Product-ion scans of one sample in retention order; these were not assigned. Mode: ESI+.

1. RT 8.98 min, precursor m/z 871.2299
mz, Rel. Int. %
117.091, 12
173.154, 23
185.131, 7
231.197, 18
233.175, 9
289.243, 7
290.237, 6
859.158, 6
867.650, 55
868.154, 93
868.419, 6
868.660, 100
869.164, 18
869.674, 22

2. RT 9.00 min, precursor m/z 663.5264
mz, Rel. Int. %
115.116, 22
147.117, 18
214.156, 18
273.192, 17
327.078, 100
328.081, 19
359.182, 18
383.142, 72
419.362, 19
429.272, 17
439.208, 47
495.266, 17
607.389, 49
608.396, 31

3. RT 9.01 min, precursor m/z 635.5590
mz, Rel. Int. %
115.110, 31
117.092, 34
173.153, 44
175.132, 15
231.191, 20
233.175, 16
270.218, 12
289.231, 12
301.216, 15
327.761, 16
626.978, 100
627.474, 47
627.976, 21
629.959, 20

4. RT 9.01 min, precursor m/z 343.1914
mz, Rel. Int. %
105.032, 23
163.075, 100
164.076, 17
209.150, 5
239.023, 6

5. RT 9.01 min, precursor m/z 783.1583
mz, Rel. Int. %
115.110, 9
117.091, 6
173.154, 14
231.195, 8
233.174, 4
291.213, 6
337.100, 6
772.581, 6
779.980, 4
780.245, 6
780.593, 100
781.093, 76
781.597, 42

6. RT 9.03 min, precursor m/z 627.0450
mz, Rel. Int. %
115.112, 71
117.092, 48
173.154, 89
174.157, 45
214.153, 37
233.173, 69
243.177, 44
269.720, 51
298.743, 34
356.781, 36
385.805, 55
624.798, 96
625.136, 71
625.468, 100

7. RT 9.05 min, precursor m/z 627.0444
mz, Rel. Int. %
115.112, 64
117.090, 31
173.154, 100
214.156, 34
231.194, 72
232.201, 30
233.174, 42
243.176, 30
269.720, 61
298.742, 70
301.218, 35
327.761, 38
624.796, 33
625.133, 49

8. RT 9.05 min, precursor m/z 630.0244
mz, Rel. Int. %
115.112, 37
117.091, 42
173.154, 100
214.156, 25
231.195, 50
233.173, 38
272.196, 34
289.235, 36
298.744, 23
301.218, 31
356.784, 24
626.976, 98
627.477, 97
627.978, 57

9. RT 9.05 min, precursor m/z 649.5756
mz, Rel. Int. %
255.232, 6
337.105, 100
338.108, 20
645.959, 5
646.458, 7
646.595, 6
646.957, 5

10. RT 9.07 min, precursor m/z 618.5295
mz, Rel. Int. %
115.112, 33
117.089, 22
159.138, 12
173.152, 100
174.153, 14
175.133, 38
231.197, 20
233.175, 34
289.237, 20
291.219, 22
349.261, 17
407.297, 20
581.422, 17
616.937, 15

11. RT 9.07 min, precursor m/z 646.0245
mz, Rel. Int. %
115.112, 59
173.152, 55
255.227, 36
283.263, 37
337.104, 100
405.317, 25
637.939, 40
638.453, 26
640.988, 24
641.942, 35
642.447, 55
643.500, 36
644.137, 53
644.474, 77

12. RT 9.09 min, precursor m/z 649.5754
mz, Rel. Int. %
115.112, 5
117.091, 6
173.152, 15
337.104, 100
338.108, 14
640.987, 5
641.495, 5
645.955, 12
646.455, 20
646.608, 4
646.955, 26
647.454, 10

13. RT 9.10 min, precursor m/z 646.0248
mz, Rel. Int. %
115.113, 50
116.115, 25
173.153, 65
255.231, 24
337.107, 42
347.271, 25
637.441, 45
637.944, 65
640.992, 43
641.498, 27
642.452, 100
642.950, 36
643.504, 23
644.486, 25

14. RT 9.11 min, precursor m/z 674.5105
mz, Rel. Int. %
173.152, 10
269.247, 7
283.263, 22
337.103, 49
338.107, 8
365.136, 100
628.806, 7
640.446, 83
640.944, 67
641.449, 36
641.948, 8
642.092, 7
663.487, 8
671.499, 8

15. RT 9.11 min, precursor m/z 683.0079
mz, Rel. Int. %
337.107, 46
338.112, 40
339.113, 9
365.136, 100
366.139, 74
367.147, 17
368.147, 13
640.446, 94
640.945, 67
641.449, 15
641.952, 10
649.440, 11
657.419, 21
680.927, 10

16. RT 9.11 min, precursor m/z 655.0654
mz, Rel. Int. %
117.091, 8
173.154, 8
337.104, 37
338.108, 28
339.108, 13
626.971, 13
627.472, 18
627.978, 6
629.946, 11
651.552, 13
651.984, 100
652.485, 65
652.987, 50
653.493, 13

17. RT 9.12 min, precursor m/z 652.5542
mz, Rel. Int. %
173.151, 16
233.172, 5
337.105, 83
338.109, 19
626.980, 10
640.995, 6
641.492, 7
648.931, 15
649.436, 9
649.505, 100
649.938, 5
650.007, 98
650.509, 52
651.012, 27

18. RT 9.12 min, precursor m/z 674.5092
mz, Rel. Int. %
173.152, 13
228.209, 7
337.104, 44
365.135, 69
626.979, 13
633.020, 7
640.443, 100
640.947, 69
641.446, 47
641.947, 31
654.940, 14
670.427, 9
671.011, 8
671.438, 9

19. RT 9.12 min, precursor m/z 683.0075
mz, Rel. Int. %
337.106, 46
338.105, 19
339.109, 7
365.136, 100
366.140, 46
367.138, 12
640.443, 81
640.948, 48
641.447, 18
641.959, 12
651.431, 7
659.432, 9
663.445, 7
675.519, 7

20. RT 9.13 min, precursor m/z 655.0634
mz, Rel. Int. %
173.151, 5
175.135, 7
337.105, 34
338.108, 31
339.108, 8
626.984, 9
627.470, 7
627.979, 8
629.450, 6
629.941, 4
651.981, 82
652.485, 100
652.985, 43
653.497, 18

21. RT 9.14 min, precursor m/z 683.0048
mz, Rel. Int. %
337.107, 57
338.111, 19
339.111, 8
365.136, 100
366.139, 56
367.139, 15
640.443, 56
640.947, 30
641.451, 19
641.950, 5
648.445, 6
657.414, 7
657.911, 5
680.422, 7

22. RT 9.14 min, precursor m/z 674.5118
mz, Rel. Int. %
115.114, 6
283.267, 11
337.106, 27
350.933, 6
365.136, 72
597.307, 7
640.444, 100
640.946, 60
641.447, 23
641.951, 13
654.936, 11
670.925, 5
671.495, 12
672.474, 6

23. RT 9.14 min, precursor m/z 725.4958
mz, Rel. Int. %
128.959, 11
337.111, 25
381.107, 10
415.236, 10
510.747, 10
640.446, 100
640.947, 82
640.991, 20
641.446, 46
641.961, 19
655.435, 10
685.432, 10
722.315, 11
723.611, 17

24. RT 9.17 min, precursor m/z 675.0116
mz, Rel. Int. %
283.259, 7
337.105, 37
338.099, 5
365.136, 100
640.449, 32
640.945, 27
641.444, 15
641.950, 5
654.937, 6
655.433, 5
673.493, 6

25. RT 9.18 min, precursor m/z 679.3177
mz, Rel. Int. %
337.104, 43
338.109, 12
365.135, 100
366.138, 32
640.445, 8

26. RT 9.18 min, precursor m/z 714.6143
mz, Rel. Int. %
117.090, 81
157.123, 80
283.264, 51
337.103, 52
637.958, 53
640.449, 100
640.947, 69
641.449, 55
641.944, 45
706.523, 55
710.908, 41
711.540, 73
712.539, 44
712.598, 61

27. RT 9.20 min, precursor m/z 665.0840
mz, Rel. Int. %
115.111, 71
118.098, 30
173.155, 100
233.175, 36
298.743, 33
330.740, 32
359.258, 42
655.998, 88
656.487, 63
656.999, 74
658.968, 69
662.155, 46
663.480, 36
663.534, 61

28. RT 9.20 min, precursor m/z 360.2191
mz, Rel. Int. %
105.032, 38
163.075, 100
164.079, 18

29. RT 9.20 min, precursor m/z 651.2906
mz, Rel. Int. %
115.114, 4
173.153, 6
231.197, 6
289.234, 4
337.104, 100
338.107, 27
339.107, 6
648.425, 6
648.934, 6
649.431, 6
649.509, 7

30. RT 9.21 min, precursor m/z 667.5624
mz, Rel. Int. %
115.110, 7
117.091, 10
173.152, 15
233.178, 14
269.720, 6
655.994, 11
656.503, 13
656.995, 9
658.474, 7
659.478, 8
664.511, 100
665.010, 80
665.513, 43
666.016, 14

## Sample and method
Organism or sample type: Homo sapiens
Acquired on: maXis
Study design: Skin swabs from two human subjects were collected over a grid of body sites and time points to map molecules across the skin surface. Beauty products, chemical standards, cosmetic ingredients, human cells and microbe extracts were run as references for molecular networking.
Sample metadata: material: skin swab
Project: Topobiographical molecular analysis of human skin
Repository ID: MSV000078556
